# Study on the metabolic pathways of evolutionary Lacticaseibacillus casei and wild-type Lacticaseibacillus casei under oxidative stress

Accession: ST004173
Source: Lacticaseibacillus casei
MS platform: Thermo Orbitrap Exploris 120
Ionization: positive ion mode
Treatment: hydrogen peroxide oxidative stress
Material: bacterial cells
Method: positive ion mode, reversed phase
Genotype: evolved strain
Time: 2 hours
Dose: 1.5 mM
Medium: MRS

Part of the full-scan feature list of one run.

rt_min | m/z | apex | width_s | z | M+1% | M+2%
3.46 | 482.2973 | 5.0e6 | 2 | 1 | 27 | -
3.46 | 543.3141 | 4.8e6 | 4 | 1 | 31 | -
3.46 | 326.1235 | 4.6e6 | 3 | 1 | 15 | -
3.46 | 440.2506 | 4.4e6 | 2 | - | - | -
3.46 | 553.7960 | 3.6e6 | 2 | 2 | 69 | -
3.46 | 772.4207 | 3.3e6 | 3 | 1 | 42 | -
3.46 | 411.2299 | 2.6e6 | 2 | - | - | -
3.46 | 213.1597 | 2.5e6 | 2 | - | - | -
3.46 | 418.2643 | 2.5e6 | 2 | - | - | -
3.46 | 756.4258 | 2.5e6 | 2 | 1 | 44 | -
3.46 | 244.1292 | 1.9e6 | 2 | - | - | -
3.46 | 767.3704 | 4.8e6 | 2 | 2 | 72 | -
3.46 | 378.7162 | 2.8e6 | 2 | - | - | -
3.46 | 824.9023 | 8.1e6 | 2 | 2 | 95 | -
3.46 | 304.1656 | 5.0e6 | 2 | - | - | -
3.46 | 300.1554 | 4.1e6 | 2 | - | - | -
3.46 | 749.3708 | 3.8e6 | 2 | 2 | 97 | -
3.46 | 252.1523 | 3.5e6 | 2 | 2 | 28 | -
3.46 | 320.1241 | 3.1e6 | 2 | - | - | -
3.46 | 520.2774 | 3.0e6 | 2 | 1 | 45 | -
3.46 | 429.2707 | 2.5e6 | 3 | - | - | -
3.46 | 392.2180 | 2.1e6 | 3 | - | - | -
3.46 | 556.7725 | 2.0e6 | 2 | 2 | 57 | -
3.47 | 571.3088 | 1.2e7 | 2 | 1 | 31 | 10
3.47 | 513.3032 | 9.3e6 | 2 | 1 | 26 | -
3.47 | 527.3188 | 5.1e6 | 2 | 1 | 20 | -
3.47 | 748.3620 | 2.1e6 | 2 | 2 | 82 | -
3.47 | 380.1816 | 1.9e6 | 3 | - | - | -
3.47 | 100.0757 | 1.4e7 | 1 | - | - | -
3.47 | 453.2098 | 2.6e6 | 2 | - | - | -
3.47 | 332.1951 | 2.3e6 | 3 | 2 | 41 | -
3.47 | 667.3419 | 2.0e6 | 2 | 2 | 75 | -
3.47 | 481.2291 | 1.9e6 | 2 | - | - | -
3.48 | 525.2854 | 1.0e7 | 2 | 2 | 65 | -
3.48 | 245.1859 | 1.0e7 | 2 | 1 | 14 | -
3.48 | 360.1918 | 5.1e6 | 3 | - | - | -
3.48 | 495.8021 | 2.5e6 | 2 | 2 | 66 | -
3.48 | 366.2023 | 2.1e6 | 4 | - | - | -
3.48 | 774.3946 | 1.1e7 | 2 | 2 | 83 | -
3.48 | 350.2069 | 3.9e6 | 3 | 2 | 36 | -
